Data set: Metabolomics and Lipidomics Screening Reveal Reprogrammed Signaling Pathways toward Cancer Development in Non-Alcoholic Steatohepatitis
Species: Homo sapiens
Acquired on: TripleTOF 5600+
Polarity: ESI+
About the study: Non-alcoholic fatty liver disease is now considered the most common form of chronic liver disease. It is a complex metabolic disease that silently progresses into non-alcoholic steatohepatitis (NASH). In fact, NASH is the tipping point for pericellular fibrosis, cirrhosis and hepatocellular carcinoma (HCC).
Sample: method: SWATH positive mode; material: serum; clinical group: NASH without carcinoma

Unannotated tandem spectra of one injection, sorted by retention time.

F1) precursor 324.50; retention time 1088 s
- major (50-100%): 147.082, 304.301, 316.286
- moderate (15-50%): 88.076, 106.087, 119.088, 133.102, 212.239, 255.233, 279.234, 291.242, 303.227, 305.311, 314.344, 317.116, 321.253
- minor (0-15%): 91.054, 265.216, 280.235, 281.245, 282.275, 287.209, 301.209, 302.207, 309.186, 311.220, 318.299, 320.221

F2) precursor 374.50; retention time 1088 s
- major (50-100%): 149.022
- moderate (15-50%): 133.085, 147.079, 219.102, 295.259, 321.244, 335.286, 336.320, 339.251, 347.290, 354.244, 354.332, 355.127, 355.249, 363.310, 364.280, 369.285, 370.164, 371.103, 371.221
- minor (0-15%): 313.209, 315.224, 356.237, 364.314, 365.291, 366.280, 370.298, 372.105

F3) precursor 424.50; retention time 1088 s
- major (50-100%): 279.233, 395.294
- moderate (15-50%): 151.096, 185.117, 266.283, 280.235, 297.229, 319.286, 336.309, 357.242, 367.296, 377.278, 396.297, 401.308, 410.300, 412.336, 413.304, 414.307
- minor (0-15%): 133.097, 149.023, 177.126, 269.192, 320.289, 322.312, 391.287, 407.281, 409.241, 415.303

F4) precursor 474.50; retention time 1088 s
- major (50-100%): 104.107, 184.073
- moderate (15-50%): 86.097, 125.000, 166.063, 181.026, 240.100, 339.289, 363.310, 401.268, 437.325, 447.345
- minor (0-15%): 105.111, 133.088, 185.075, 279.231, 341.017, 364.312, 380.336, 385.297, 429.334, 445.119, 451.315, 455.339, 462.295, 465.355, 467.280, 469.274

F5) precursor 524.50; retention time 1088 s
- major (50-100%): 504.347, 522.356
- moderate (15-50%): 104.107, 184.074, 505.350, 518.305
- minor (0-15%): 86.097, 105.111, 125.001, 166.064, 185.077, 186.079, 258.112, 281.055, 339.292, 340.295, 445.273, 459.231, 485.265, 486.267, 502.330, 506.351, 510.359, 519.180, 519.311, 520.318, 520.697, 521.333

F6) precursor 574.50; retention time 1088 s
- major (50-100%): 560.309, 561.316, 562.310
- moderate (15-50%): 104.108, 501.239, 502.242
- minor (0-15%): 86.097, 184.074, 227.201, 279.234, 503.239, 522.353, 523.357, 555.325, 559.291, 563.314, 564.322, 572.365

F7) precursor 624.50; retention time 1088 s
- major (50-100%): 560.310, 616.176
- moderate (15-50%): 227.200, 355.067, 501.236, 544.333, 561.313, 562.313, 610.182, 611.180, 612.179, 616.458, 617.176, 621.359, 622.448
- minor (0-15%): 279.233, 356.073, 485.265, 518.302, 545.336, 557.168, 600.433, 601.415, 606.372, 611.333, 617.467, 618.279, 622.368

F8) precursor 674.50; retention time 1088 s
- major (50-100%): 560.310, 616.179, 660.486, 665.386
- moderate (15-50%): 227.201, 429.089, 459.350, 518.298, 520.314, 544.333, 617.182, 643.465, 651.405, 654.135, 658.347, 661.491, 666.389, 667.395, 671.458
- minor (0-15%): 427.356, 430.087, 501.233, 652.401, 654.411, 657.370, 662.482, 666.476, 672.453

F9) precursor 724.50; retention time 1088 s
- major (50-100%): 560.313, 709.415
- moderate (15-50%): 184.073, 518.309, 561.314, 704.517, 705.523, 706.534, 707.381, 710.410, 711.424, 715.473
- minor (0-15%): 133.089, 227.201, 371.114, 501.236, 503.239, 544.346, 655.145, 691.405, 703.253, 703.442, 711.368, 713.510, 716.475, 717.516, 720.442, 722.108

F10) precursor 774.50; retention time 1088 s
- major (50-100%): 184.076, 758.574, 759.578
- moderate (15-50%): 560.316, 753.441, 760.589
- minor (0-15%): 185.077, 502.326, 518.293, 544.349, 561.316, 562.321, 737.460, 754.441, 754.518, 755.409, 756.542, 758.225, 759.231, 760.227, 761.595, 762.200, 762.575, 768.143, 768.515, 768.600, 769.475, 770.505

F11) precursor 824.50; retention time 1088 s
- major (50-100%): 560.309, 820.524
- moderate (15-50%): 184.072, 502.321, 518.296, 520.312, 522.350, 544.334, 545.341, 561.313, 804.562, 806.568, 807.562, 808.577, 809.575, 810.586, 814.524, 821.538, 822.543
- minor (0-15%): 504.338, 519.303, 805.576, 807.462, 811.505, 811.613, 812.513, 813.500, 816.420

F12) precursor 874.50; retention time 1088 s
- major (50-100%): 560.311
- moderate (15-50%): 544.338, 561.314
- minor (0-15%): 485.257, 501.241, 502.326, 518.298, 519.179, 519.312, 520.317, 521.323, 545.340, 546.349, 562.309, 616.184, 851.467, 852.458, 854.496, 855.406, 855.508, 857.575, 861.493, 864.530, 864.599, 866.556, 867.468, 868.474, 871.497

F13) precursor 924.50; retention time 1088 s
- major (50-100%): 560.308
- moderate (15-50%): 502.327, 518.298, 520.312, 544.337, 561.312
- minor (0-15%): 480.340, 485.266, 501.233, 503.328, 504.341, 519.176, 519.299, 522.359, 534.304, 545.337, 562.316, 616.175, 617.185, 901.506, 905.538, 907.512, 908.508, 908.603, 911.578, 914.532, 915.993, 919.523

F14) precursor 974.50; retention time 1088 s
- major (50-100%): 544.338, 560.315
- moderate (15-50%): 480.349, 502.322, 518.302, 520.318, 522.355, 545.342, 561.318, 562.313, 959.684
- minor (0-15%): 501.240, 504.342, 519.180, 519.306, 521.327, 952.625, 959.509, 960.551, 960.674, 961.695, 962.694, 965.323, 966.382, 968.363, 970.675, 971.604, 972.653

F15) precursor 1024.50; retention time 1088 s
- major (50-100%): 522.358, 560.313, 1001.697
- moderate (15-50%): 523.362, 544.339, 545.344, 561.319, 562.310, 1002.697, 1003.696, 1004.710
- minor (0-15%): 480.346, 501.248, 504.341, 518.306, 519.306, 520.314, 546.347, 1000.646, 1002.559, 1003.577, 1005.716, 1008.418, 1014.634, 1016.663, 1017.677, 1018.672, 1020.640

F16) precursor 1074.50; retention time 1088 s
- major (50-100%): 560.314
- moderate (15-50%): 518.302, 544.335, 561.317, 562.314, 1065.678, 1066.696, 1067.684
- minor (0-15%): 501.250, 520.320, 521.324, 522.350, 545.344, 1052.606, 1053.554, 1053.667, 1054.632, 1054.708, 1055.568, 1055.635, 1056.650, 1057.317, 1058.675, 1060.644, 1064.680, 1068.694, 1069.395, 1069.691

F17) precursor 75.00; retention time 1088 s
- major (50-100%): 59.051
- moderate (15-50%): 61.031, 69.046
- minor (0-15%): 53.003, 53.040, 54.035, 55.056, 60.051, 60.081, 67.056, 70.066, 72.082, 73.065

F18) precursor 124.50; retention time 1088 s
- major (50-100%): 58.065, 118.085
- moderate (15-50%): 59.049, 59.072, 65.038, 73.064, 121.027
- minor (0-15%): 55.053, 60.046, 66.043, 67.049, 72.080, 77.037, 79.053, 81.067, 91.053, 93.036, 93.059, 94.068, 103.055, 105.066, 107.084, 108.076, 114.089, 115.053, 119.087, 120.081, 122.092

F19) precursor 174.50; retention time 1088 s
- major (50-100%): 158.152
- moderate (15-50%): 57.069, 59.048, 73.062, 77.039, 79.053, 91.053, 93.064, 102.090, 103.055, 105.069, 107.048, 115.054, 117.062, 128.062, 132.079, 133.064, 135.044, 135.102, 149.022, 162.110, 163.116, 167.076, 170.096
- minor (0-15%): 78.037, 105.032, 159.157, 171.142

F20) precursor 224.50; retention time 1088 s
- major (50-100%): 149.021, 205.154
- moderate (15-50%): 57.069, 69.069, 73.065, 91.052, 93.068, 119.085, 128.059, 129.071, 133.100, 140.998, 145.102, 159.063, 165.056, 171.100, 173.080, 177.051, 177.126, 203.143, 204.138, 209.144, 210.098, 212.112, 217.107, 219.174, 220.183, 222.111

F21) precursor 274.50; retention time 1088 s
- major (50-100%): 149.025
- minor (0-15%): 57.071, 67.054, 81.070, 95.087, 105.070, 119.085, 121.030, 133.101, 135.120, 150.030, 151.116, 159.120, 161.097, 191.087, 201.048, 205.088, 221.126, 249.191, 250.199, 251.202, 253.218, 254.221, 256.303, 270.285, 270.317

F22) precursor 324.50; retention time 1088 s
- major (50-100%): 147.082, 304.304, 316.285
- moderate (15-50%): 88.076, 106.088, 255.232, 279.235, 291.235, 305.305, 314.342, 317.290, 318.308
- minor (0-15%): 91.054, 112.897, 119.085, 159.118, 212.242, 237.210, 277.222, 289.219, 295.231, 303.235, 309.183, 309.246, 310.202, 311.208, 315.216, 320.290

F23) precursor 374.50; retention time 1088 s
- major (50-100%): 149.024, 371.105
- moderate (15-50%): 119.049, 133.094, 135.117, 147.082, 219.100, 249.113, 279.237, 327.236, 329.257, 335.284, 341.091, 341.266, 345.249, 351.285, 354.243, 354.338, 355.070, 355.127, 355.236, 361.272, 363.261, 363.311, 365.153, 367.217, 371.224, 372.108

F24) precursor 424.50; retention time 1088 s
- major (50-100%): 279.234, 395.296
- moderate (15-50%): 177.127, 266.285, 280.240, 319.287, 367.304, 377.287, 396.305, 407.279, 410.308, 411.310, 413.306
- minor (0-15%): 133.094, 151.100, 269.195, 284.297, 341.277, 357.241, 371.110, 400.345, 401.317, 409.300, 412.344, 414.313, 416.288, 420.294, 421.297

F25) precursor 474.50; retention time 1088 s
- major (50-100%): 104.107, 184.075
- moderate (15-50%): 86.097, 125.001, 166.065, 181.028, 240.102, 339.292, 363.313, 401.269
- minor (0-15%): 185.078, 279.235, 341.018, 364.317, 380.340, 402.272, 429.090, 429.338, 437.325, 445.122, 447.348, 451.321, 455.339, 461.330, 462.303, 463.316, 465.355, 467.284

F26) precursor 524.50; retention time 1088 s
- major (50-100%): 184.073, 504.346, 522.355
- moderate (15-50%): 104.106, 505.352, 518.303
- minor (0-15%): 86.097, 105.110, 125.000, 166.063, 185.077, 186.078, 258.111, 281.053, 339.292, 340.292, 445.270, 459.228, 485.264, 486.268, 502.328, 506.352, 510.356, 519.182, 519.309, 520.318, 520.689, 521.332

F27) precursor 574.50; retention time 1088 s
- major (50-100%): 560.311, 561.318
- moderate (15-50%): 104.106, 501.238, 502.244, 562.315
- minor (0-15%): 86.096, 184.074, 227.200, 279.232, 503.240, 504.236, 518.307, 522.360, 523.363, 555.328, 559.288, 563.321, 564.319, 565.337, 572.369

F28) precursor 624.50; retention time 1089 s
- major (50-100%): 560.312, 616.174, 616.452
- moderate (15-50%): 227.199, 355.068, 501.240, 544.334, 561.313, 562.312, 607.347, 610.185, 611.186, 612.177, 617.181, 617.461, 621.361
- minor (0-15%): 221.083, 356.070, 357.069, 485.267, 545.338, 599.439, 600.429, 614.179, 618.268, 619.272, 622.356, 622.453

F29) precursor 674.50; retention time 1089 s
- major (50-100%): 560.310, 616.176, 660.490, 665.381
- moderate (15-50%): 429.090, 561.314, 617.183, 654.126, 661.499, 666.409, 667.390, 671.463, 672.461
- minor (0-15%): 133.087, 227.201, 371.106, 459.345, 518.305, 520.312, 544.335, 643.472, 652.401, 653.426, 656.381, 657.366, 659.186, 669.388, 672.161

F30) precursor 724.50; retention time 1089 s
- major (50-100%): 560.313, 709.413
- moderate (15-50%): 184.074, 518.302, 561.313, 704.517, 705.518, 710.424, 715.478, 716.496, 717.370
- minor (0-15%): 133.086, 227.207, 371.109, 501.245, 522.356, 544.345, 562.319, 702.387, 707.365, 707.457, 710.180, 710.498, 711.409, 711.456, 719.412, 721.456, 722.488

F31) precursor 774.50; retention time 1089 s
- major (50-100%): 184.075, 758.578, 759.579
- moderate (15-50%): 560.312, 753.447, 760.584
- minor (0-15%): 185.076, 501.234, 502.326, 518.304, 520.320, 544.349, 561.321, 737.463, 740.439, 754.454, 755.451, 756.556, 757.567, 758.230, 760.224, 761.591, 762.419, 762.590, 768.588, 769.490, 769.620, 770.486

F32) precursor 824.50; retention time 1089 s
- major (50-100%): 518.300, 544.339, 560.314, 820.531
- moderate (15-50%): 184.073, 502.324, 520.314, 545.344, 561.311, 804.542, 806.558, 808.583, 809.590, 810.598, 811.587, 821.517, 822.539
- minor (0-15%): 371.104, 501.232, 519.302, 562.312, 758.579, 800.477, 801.443, 802.384, 805.570, 810.512, 816.507

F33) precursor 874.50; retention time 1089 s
- major (50-100%): 560.312
- moderate (15-50%): 544.339, 561.313
- minor (0-15%): 501.237, 503.222, 504.339, 518.301, 519.181, 519.306, 520.317, 521.323, 545.343, 562.311, 563.335, 851.436, 852.448, 853.455, 854.480, 855.491, 856.539, 858.523, 859.561, 860.506, 863.559, 864.468, 865.575, 867.449, 872.453

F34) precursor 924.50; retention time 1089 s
- major (50-100%): 560.312
- moderate (15-50%): 518.303, 520.315, 544.341, 561.314, 905.523
- minor (0-15%): 480.345, 501.241, 502.332, 503.218, 504.346, 505.358, 519.177, 519.311, 521.307, 522.359, 534.300, 545.345, 562.312, 616.177, 617.196, 902.029, 906.564, 908.517, 908.602, 914.519, 915.991, 918.625

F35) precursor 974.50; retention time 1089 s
- major (50-100%): 544.343, 560.314
- moderate (15-50%): 502.328, 518.306, 520.317, 522.359, 561.321, 562.317
- minor (0-15%): 480.349, 501.241, 503.340, 504.353, 519.192, 519.305, 523.368, 545.347, 950.547, 951.575, 957.654, 959.525, 959.606, 959.697, 960.559, 960.692, 961.505, 968.408, 971.609, 972.645

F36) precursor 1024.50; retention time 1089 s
- major (50-100%): 560.315, 1001.698
- moderate (15-50%): 518.305, 522.360, 544.343, 561.318, 562.316, 1002.703, 1003.709
- minor (0-15%): 480.347, 501.242, 519.314, 520.324, 521.336, 523.364, 545.344, 1000.659, 1002.569, 1003.581, 1004.585, 1004.718, 1005.729, 1008.646, 1014.668, 1015.661, 1016.668, 1017.686, 1018.662

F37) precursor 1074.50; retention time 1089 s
- major (50-100%): 560.315
- moderate (15-50%): 544.339, 561.320, 562.317, 1065.686, 1066.681
- minor (0-15%): 501.240, 502.340, 518.305, 519.182, 519.305, 520.318, 522.364, 534.302, 545.345, 1051.488, 1052.648, 1053.672, 1056.254, 1058.667, 1062.660, 1064.536, 1067.691, 1068.680, 1069.509, 1069.677, 1070.682, 1071.699

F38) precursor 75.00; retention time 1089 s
- major (50-100%): 59.049
- moderate (15-50%): 61.028, 69.045
- minor (0-15%): 51.022, 53.001, 53.037, 55.053, 56.048, 57.050, 58.027, 60.048, 60.080, 70.066, 72.080, 73.061

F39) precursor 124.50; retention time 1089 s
- major (50-100%): 58.065, 118.085
- moderate (15-50%): 59.048, 59.071, 65.038, 119.085
- minor (0-15%): 55.053, 67.054, 70.064, 72.079, 73.065, 77.036, 79.051, 80.051, 81.063, 91.051, 93.058, 100.076, 105.072, 106.063, 107.069, 108.075, 114.095, 115.053, 116.069, 117.062, 121.032, 122.095

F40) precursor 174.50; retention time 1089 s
- major (50-100%): 149.026, 158.155
- moderate (15-50%): 73.065, 91.055, 105.071, 107.049, 131.083, 133.066, 135.045, 158.094, 159.158, 162.116, 165.072
- minor (0-15%): 57.071, 77.039, 93.065, 102.092, 107.085, 121.030, 130.068, 151.116, 152.065, 152.144, 157.108, 163.040, 163.122, 164.099, 171.105

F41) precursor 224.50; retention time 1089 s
- major (50-100%): 149.024, 159.065, 204.140, 205.161
- moderate (15-50%): 77.040, 93.071, 119.089, 141.002, 145.100, 158.027, 177.058, 177.128, 188.109, 189.119, 195.133, 203.147, 206.158, 207.165, 211.208, 213.149, 214.154, 215.129, 217.108, 218.104, 219.177, 220.184, 221.192, 222.114

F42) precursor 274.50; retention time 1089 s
- major (50-100%): 149.024
- minor (0-15%): 57.071, 67.056, 81.071, 95.086, 105.071, 121.029, 137.135, 147.119, 150.028, 161.096, 173.135, 191.085, 201.047, 205.087, 221.119, 251.202, 253.220, 256.299, 257.221, 267.230, 270.317

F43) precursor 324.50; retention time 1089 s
- major (50-100%): 147.080, 304.302, 316.283
- moderate (15-50%): 88.075, 91.053, 106.085, 255.229, 279.229, 298.269, 305.300, 309.186, 317.122, 318.302, 321.240
- minor (0-15%): 109.100, 112.895, 119.084, 212.238, 277.214, 295.226, 297.240, 301.142, 301.215, 302.186, 303.231, 307.113, 317.290, 319.227

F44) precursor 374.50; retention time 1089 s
- major (50-100%): 149.023, 219.105, 354.245, 363.307, 371.113
- moderate (15-50%): 119.048, 129.062, 133.093, 147.079, 267.001, 279.234, 319.299, 327.239, 333.251, 339.251, 345.234, 351.292, 354.341, 355.083, 355.127, 356.070, 359.222, 362.275, 363.180, 363.252, 364.309, 365.280, 372.111

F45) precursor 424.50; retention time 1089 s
- major (50-100%): 279.232, 395.294
- moderate (15-50%): 266.286, 280.236, 319.286, 377.281, 407.276, 410.306, 412.340, 413.301
- minor (0-15%): 137.134, 151.097, 161.130, 177.127, 185.127, 209.159, 355.260, 357.246, 367.298, 387.330, 391.286, 396.301, 401.283, 406.314, 409.303, 411.291, 414.305, 420.296

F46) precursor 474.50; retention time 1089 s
- major (50-100%): 104.108, 184.075
- moderate (15-50%): 86.097, 125.001, 166.065, 181.027, 240.102, 279.234, 339.291, 341.017, 363.314, 364.317, 401.271, 429.340, 437.328, 447.348, 467.283
- minor (0-15%): 105.112, 185.077, 293.247, 380.339, 402.282, 445.121, 455.338, 462.309, 463.336, 468.288, 469.275

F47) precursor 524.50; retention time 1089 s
- major (50-100%): 184.074, 504.348, 522.356
- moderate (15-50%): 104.107, 505.351, 518.303
- minor (0-15%): 86.097, 105.111, 125.000, 166.064, 185.077, 186.079, 258.111, 281.052, 339.291, 445.274, 459.230, 485.266, 486.269, 502.329, 503.331, 506.353, 510.358, 519.184, 519.310, 520.320, 520.696, 521.332

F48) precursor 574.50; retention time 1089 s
- major (50-100%): 560.311, 561.318
- moderate (15-50%): 104.106, 501.240, 502.244, 562.314
- minor (0-15%): 86.096, 184.076, 227.202, 279.232, 503.239, 522.358, 523.361, 555.339, 559.292, 563.318, 564.317, 572.373

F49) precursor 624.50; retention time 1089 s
- major (50-100%): 560.315, 610.185, 616.179, 616.466
- moderate (15-50%): 227.202, 355.074, 485.262, 501.238, 544.338, 561.317, 562.313, 600.432, 611.193, 612.188, 617.183, 617.465, 621.358, 622.456
- minor (0-15%): 356.072, 522.361, 545.339, 599.442, 607.364, 613.189, 618.272, 619.276, 620.263, 622.365

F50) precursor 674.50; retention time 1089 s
- major (50-100%): 560.307, 616.177, 660.486, 665.388
- moderate (15-50%): 227.199, 355.068, 429.088, 459.347, 518.297, 561.320, 617.178, 618.185, 651.410, 654.131, 661.485, 662.451, 662.506, 663.304, 666.383, 667.374, 670.391, 671.443, 672.468
- minor (0-15%): 485.255, 544.341, 643.467, 663.433, 666.472

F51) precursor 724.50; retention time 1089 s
- major (50-100%): 560.313, 704.520, 709.418
- moderate (15-50%): 184.075, 371.113, 561.314, 701.388, 706.534, 710.421, 711.416, 715.493, 716.473
- minor (0-15%): 227.201, 501.244, 518.305, 520.309, 562.310, 616.181, 655.148, 704.321, 705.255, 705.524, 706.325, 710.154, 715.372, 717.499, 719.397, 722.479
